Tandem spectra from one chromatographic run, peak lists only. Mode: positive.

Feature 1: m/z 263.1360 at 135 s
over 25%: 261.1321	263.1370. 5 to 25%: 79.0524	133.9819	172.9923	261.0825. up to 5%: 115.8504	203.0395	219.0778	245.0867.

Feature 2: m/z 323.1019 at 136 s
over 25%: 277.0964. 5 to 25%: 84.0821	145.0176	189.0361	207.0614	233.0658	251.0716	274.9437	278.0993	291.6927	295.0997	296.1963	300.7332	318.8275	318.9392	321.1488	323.1006. up to 5%: 163.0092	223.0380	251.1759	275.1159	281.0831	294.9948	296.1116	299.1219	317.1013	321.2061	321.2505.

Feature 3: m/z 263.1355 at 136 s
over 25%: 261.1315	263.1330. up to 5%: 153.1279	183.1037	201.2174	214.8480.

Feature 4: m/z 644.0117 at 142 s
over 25%: 640.9996	644.0095. 5 to 25%: 538.5243	563.1742	602.0232	641.5131. up to 5%: 175.0891	185.9646	207.0762	212.9997	246.0873	291.7685	293.0008	320.7489	372.0393	389.0221	416.0178	432.1082	453.5487	455.9868	458.9637	529.1100	581.9886	597.9611	618.2809	635.7656	641.3702	642.2705.

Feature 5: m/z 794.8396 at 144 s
over 25%: 794.8422. 5 to 25%: 155.9963	183.0577	195.0163	283.9575	391.9414	395.0264	402.8949	422.1300	506.9065	512.6095	528.8778	560.6383	618.3951	634.7751	643.8560	652.7817	705.9835	707.5978	714.9363	728.0864	730.8795	730.9772	731.4033	768.0326	786.8589	791.3072	791.3777.

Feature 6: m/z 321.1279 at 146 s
over 25%: 319.1366	321.1305. 5 to 25%: 103.0389	144.0716	171.1367	176.0886	187.0724	255.9191	261.1302	262.1347	267.8758	277.0796	278.9760	284.9179	319.1976	319.2312. up to 5%: 89.0573	192.0335	233.0705	305.1558.

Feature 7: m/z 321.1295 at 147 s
over 25%: 319.1363. 5 to 25%: 321.1302. up to 5%: 261.1332.

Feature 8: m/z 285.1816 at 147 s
over 25%: 89.0603	133.0858	134.0887	283.1747. 5 to 25%: 90.0638	135.0887	177.1137	178.1154	195.1224	239.1519	285.1856. up to 5%: 116.0711	133.0620	222.1531	240.1518	266.9218.

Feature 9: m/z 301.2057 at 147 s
over 25%: 283.1758. 5 to 25%: 89.0601	133.0870	177.1125	284.1790.

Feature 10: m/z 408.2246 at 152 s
over 25%: 126.1288	408.2286. 5 to 25%: 84.0780	87.0625	127.1296	151.9765	154.0878	166.9930	189.1607	197.1235	199.1702	199.9910	205.0460	222.0331	238.0425	250.9122	254.1451	255.1348	271.1315	283.0952	302.9275	303.2090	363.1885	383.4099	383.9621	389.2659	390.2141	406.2314.

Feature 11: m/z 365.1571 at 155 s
over 25%: 363.1603	365.1571. 5 to 25%: 189.0450	305.1559	327.2130. up to 5%: 133.0828	141.1137	148.0603	179.0056	214.9342	215.7843	225.0764	233.0724	236.8991	237.1020	250.9947	278.1030	284.8977	292.0753	306.1541	307.7828	309.7965	321.1228	343.2007.

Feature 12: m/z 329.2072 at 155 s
over 25%: 89.0602	133.0855	177.1125	327.2016. 5 to 25%: 90.0649	134.0887	221.1373	239.1489	283.1778. up to 5%: 87.0448	178.1180	329.2050.

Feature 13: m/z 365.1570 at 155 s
over 25%: 363.1623	365.1620. 5 to 25%: 305.1564.

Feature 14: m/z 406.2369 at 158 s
over 25%: 84.0811	200.1440	218.1549	246.1468	263.1791. 5 to 25%: 139.0753	169.0950	176.9685	198.9832	214.9301	225.0446	264.1762	283.1844	291.1630	309.1810	317.0987	322.6707	323.1955	336.8997	343.2070	358.1012	361.2337	372.2140	375.3379	383.0772	389.1992	390.1941	393.9441.

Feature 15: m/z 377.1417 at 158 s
over 25%: 377.1461. 5 to 25%: 115.9559	167.0223	172.0876	194.1011	217.0236	219.0518	223.9098	248.1098	256.0675	272.8205	292.9491	318.3752	319.1368	328.2294	332.1168	340.2002	375.1552.

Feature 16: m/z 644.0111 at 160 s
over 25%: 644.0153. 5 to 25%: 298.9812	463.0508	508.2085	508.7773	508.9962	562.0007	602.0147	604.0202	641.0082	641.9991. up to 5%: 216.0998	223.9526	243.9952	252.9787	307.9973	383.0223	425.0671	444.2169	474.5604	512.1460	524.3368	551.2545	598.3573	603.3029	640.2680	640.3135	642.0377.

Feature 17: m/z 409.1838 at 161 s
over 25%: 409.1833. up to 5%: 84.0816	89.0598	174.1146	178.8968	201.1163	203.0943	225.0600	227.8777	227.9176	229.0288	233.0702	251.0727	259.0765	277.0951	305.1613	314.1442	323.1879	323.2272	324.1409	338.2166	361.0405	367.0778	367.1347	390.2267	391.1332	407.1852	407.2430.

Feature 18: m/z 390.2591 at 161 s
over 25%: 89.0606	133.0864	371.2280. 5 to 25%: 177.1115	372.2320	373.2351	388.2546. up to 5%: 221.1401	283.1802.

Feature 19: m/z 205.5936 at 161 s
over 25%: 91.0553	116.0738	117.0772	139.0543	161.0686	183.0778. 5 to 25%: 75.0544	77.0056	84.0824	110.0986	143.0930	145.0192	148.0575	149.0112	162.0544	165.0337	174.0725	181.0422	189.0423.

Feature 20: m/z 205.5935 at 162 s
over 25%: 161.0650	163.0325	183.0782. 5 to 25%: 84.0818	89.0616	100.9913	116.0711	117.0789	126.0441	139.0522	158.1172	161.0085	189.0452. up to 5%: 91.0526	92.0565	145.0206	150.8284	165.0335	177.0391	177.0900	182.9930	184.0775	187.0250.

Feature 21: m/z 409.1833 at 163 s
over 25%: 407.1873	409.1849. 5 to 25%: 349.1820. up to 5%: 350.1889.

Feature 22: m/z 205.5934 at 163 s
over 25%: 161.0654	163.0260	183.0799. 5 to 25%: 84.0803	91.0531	114.9719	117.0676	118.9988	124.9947	126.0387	135.1180	139.0533	145.0184	148.0561	169.0827	173.1333	174.0723	175.9793	181.0347	181.1226	182.8033	182.9049	185.0717	189.0052	189.0436	198.1078.

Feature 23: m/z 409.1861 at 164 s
over 25%: 407.1892. 5 to 25%: 349.1850	409.1863.

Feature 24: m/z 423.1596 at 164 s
over 25%: 421.1702	423.1558. 5 to 25%: 158.9876	167.9527	175.1107	189.0387	205.0383	207.0523	217.1112	218.0900	277.0944	283.1197	331.2043	344.9817	362.1514	362.6719	363.1561	364.1589	365.1518	389.1705	404.8713	405.2177	420.1143.

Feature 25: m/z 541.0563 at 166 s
over 25%: 156.0123	271.0320. 5 to 25%: 272.0326	273.0238. up to 5%: 92.0487	116.0286	157.0155.

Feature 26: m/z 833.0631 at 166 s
over 25%: 293.0134. 5 to 25%: 294.0158	295.0087	311.0244	563.0410	565.0291. up to 5%: 564.0402.

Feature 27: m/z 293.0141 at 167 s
over 25%: 293.0163. 5 to 25%: 148.0786	153.1281	179.0372	193.1362	203.7739	206.1624	246.0107	267.9778	277.0909	290.8324. up to 5%: 123.1127	206.0393.

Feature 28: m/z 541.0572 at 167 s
over 25%: 156.0132	271.0330. 5 to 25%: 93.0537	183.0773	227.1019	272.0374	273.0232	289.0774	342.0562	346.9514	460.9382	479.0888	486.5321	539.2645. up to 5%: 183.0958	212.1042	238.9745	271.1467	293.0600	372.9484	407.7300	430.5057	437.0708	461.2960	509.1291	521.0391	539.0941	539.1521.

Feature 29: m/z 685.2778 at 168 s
over 25%: 415.2539. 5 to 25%: 89.0587	133.0872	177.1142	349.1245	416.2581	417.2602	622.0208. up to 5%: 145.0673	156.0165	210.0452	221.1448	246.9436	265.1670	271.0410	302.0575	390.9724	391.1246	395.9610	413.9248	429.1005	429.1257	453.7792	455.9895	481.2458	629.2915	631.6232	646.2499.

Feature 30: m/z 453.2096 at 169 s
over 25%: 451.2168	453.2108. 5 to 25%: 393.2108. up to 5%: 451.1640.

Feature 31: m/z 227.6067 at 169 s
over 25%: 145.0187	161.0635	163.0251	189.0402	205.0898	207.0517. 5 to 25%: 91.0221	98.0971	129.9476	139.0484	160.0604	166.9933	183.0748	184.9632	186.9639	188.0406	192.1127	196.0873	199.0515	204.9581	205.0409.

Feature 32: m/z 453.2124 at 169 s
over 25%: 451.2151	453.2102. 5 to 25%: 393.2101.

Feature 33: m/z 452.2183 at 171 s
over 25%: 393.2119	452.2146. 5 to 25%: 136.0474	222.9637	223.1029	233.7564	241.0746	257.8942	319.1946	372.3640	394.2173	395.2171	426.7306	450.6862. up to 5%: 133.1028	147.0618	176.0887	259.1128	281.8011	349.1370	365.1468	369.0595	370.1278	392.9689	393.1487	395.1779	444.0198	449.1795.

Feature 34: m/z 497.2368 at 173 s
over 25%: 497.2363. 5 to 25%: 495.2390. up to 5%: 89.0613	116.0696	123.1211	140.0741	149.0235	164.0663	204.0690	233.0810	241.0028	245.9380	259.0136	287.1367	291.9854	302.1109	333.0700	350.0805	357.1171	362.1932	376.0485	384.2464	393.2127	403.0154	431.2835	453.1376	473.4790	495.1678.

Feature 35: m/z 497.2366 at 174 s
over 25%: 497.2364. 5 to 25%: 495.2439. up to 5%: 142.1276	173.1323	178.0875	212.9139	231.0306	311.9042	318.9026	347.1249	349.0571	361.8425	404.4866	410.5025	416.9590	417.2173	429.0566	434.1571	437.2271	438.2476	439.0190	448.6953	457.1339	457.9553	464.2339	476.7669	477.0746	481.2563.

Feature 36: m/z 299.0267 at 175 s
over 25%: 148.0502	184.0066	299.0237. 5 to 25%: 93.0332	95.0852	102.0567	116.0261	133.0855	141.1273	142.1185	147.1137	149.0477	152.0678	163.0021	182.9768	193.1398	238.8192	249.0580	257.9584	278.0727	282.1095	286.0721	297.1482. up to 5%: 231.0430.

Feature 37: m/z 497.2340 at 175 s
over 25%: 495.2415	497.2353. 5 to 25%: 437.2364.

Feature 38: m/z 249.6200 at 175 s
over 25%: 113.0983	158.1588	161.0649	163.0270	183.0712	189.0469	205.0936	207.0485	213.1452	227.1090	233.0725	237.9509. 5 to 25%: 95.0618	131.9625	172.0885	174.0739	181.0422	185.0302	198.0777	206.9950	219.0825	227.0529	238.9154.

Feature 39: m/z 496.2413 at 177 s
over 25%: 496.2435. 5 to 25%: 115.0530	116.0694	143.0870	175.1529	181.0477	181.0877	204.8593	208.0996	213.0059	236.1728	255.0734	288.1384	297.1390	310.0663	347.0668	355.0917	372.8005	377.0072	382.9756	415.2569	437.2400	438.2410	443.2846	453.1866	471.2465	493.2610. up to 5%: 459.1150.

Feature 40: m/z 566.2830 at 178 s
over 25%: 566.2904. 5 to 25%: 89.0613	135.0938	182.0748	186.1037	235.0639	239.1421	246.0206	255.0083	290.1271	299.1363	305.1386	327.1835	340.2202	367.9834	376.1697	377.1652	408.4590	440.0480	442.9464	459.2814	497.0728	506.9849	529.1026	539.9490	546.2945	547.3363	550.3428.

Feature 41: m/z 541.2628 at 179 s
over 25%: 541.2599. 5 to 25%: 539.2631. up to 5%: 195.1300	226.0486	236.0561	245.1715	251.9250	256.1205	268.7415	318.1290	350.0338	384.1194	390.9753	396.1834	410.2698	413.0262	449.2329	455.1765	455.2200	455.9380	460.9378	489.2957	493.9914	497.2283	511.2224	515.2230	527.7560	539.1608.

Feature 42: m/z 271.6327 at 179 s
over 25%: 145.0190	205.0936	207.0566	233.0697	249.1176	251.0800. 5 to 25%: 89.0629	107.0474	120.0454	148.0583	156.0161	161.0639	163.0290	174.0787	181.0550	183.0770	190.0468	196.0852	198.0861	215.0585	218.1037	225.0710	227.1049	234.0746	240.1100	248.0092	250.1163	262.1272.

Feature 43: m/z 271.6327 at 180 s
over 25%: 161.0676	189.0448	205.0913	207.0529	227.1048	233.0670	249.1181	251.0795. 5 to 25%: 89.0619	126.0444	133.0158	140.0523	142.9989	145.0171	147.0498	150.9703	163.0252	174.0734	181.0370	183.0757	190.0425	196.0821	208.0663	218.0991	229.1007	245.0240	251.1132	253.1387.

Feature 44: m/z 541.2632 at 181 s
over 25%: 539.2678	541.2644. 5 to 25%: 481.2660. up to 5%: 482.2614.

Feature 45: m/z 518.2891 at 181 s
over 25%: 89.0608	133.0867	503.3070. 5 to 25%: 103.0390	177.1123	221.1387	504.3111. up to 5%: 309.1940	459.2775.

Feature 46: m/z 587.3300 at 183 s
over 25%: 585.2856	587.3224. 5 to 25%: 89.0602	133.0858	159.1178	198.1161	272.1478	277.0934	335.0994	341.0991	351.0010	369.1993	454.9892	468.7156	481.2630	487.2771	525.3025	552.0771	574.0125	580.2095	582.2172	584.3138	585.0772. up to 5%: 221.1444	311.9409	321.2126	413.1760	439.0955.

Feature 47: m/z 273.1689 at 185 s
over 25%: 89.0603	273.1682. 5 to 25%: 111.0696	133.0872	148.0890	148.9277	166.9465	177.1038	186.8879	215.0338	221.1402	243.8072. up to 5%: 131.0684	151.0398	162.0244	182.0845	185.1144	231.0922	248.8204.

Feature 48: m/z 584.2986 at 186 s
over 25%: 525.2862	584.2993. 5 to 25%: 89.0533	181.0558	220.9384	228.8791	375.1716	377.9290	427.9948	435.1347	526.2975	541.2568	579.5755. up to 5%: 135.0994	178.1140	193.0661	196.8504	242.0885	277.1910	353.2193	377.1540	387.9662	447.0336	449.1251	474.8505	491.9026	527.2960	551.1304.

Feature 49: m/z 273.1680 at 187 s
over 25%: 273.1683. 5 to 25%: 89.0622	146.0955	155.0963	164.1189	219.0899. up to 5%: 164.9404.

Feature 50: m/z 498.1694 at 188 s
over 25%: 183.1130	434.1695. 5 to 25%: 131.0669	142.1196	159.0012	184.0997	185.1127	186.1295	204.0257	219.1180	224.0711	239.1547	240.9516	254.0620	254.9592	289.9481	310.9856	323.1227	334.1384	337.7742	347.0647	357.1327	414.4768	422.1300	433.8750	434.1066	435.1711	436.1654.

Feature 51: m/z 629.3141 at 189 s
over 25%: 629.3152. up to 5%: 79.0561	116.0715	155.0829	159.0073	170.0153	195.1096	239.1248	287.9019	315.6599	319.0134	319.1306	323.1288	365.1366	371.1340	384.1212	393.2233	400.8786	411.7233	431.0169	475.3148	486.0287	517.8703	578.4321	603.1379	625.8749	626.2786	627.3353.

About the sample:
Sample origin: Homo sapiens
MS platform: maXis impact HD
Run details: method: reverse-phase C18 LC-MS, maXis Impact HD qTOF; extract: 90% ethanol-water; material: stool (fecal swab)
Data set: American Gut Phase 1 - Metabolomics
MassIVE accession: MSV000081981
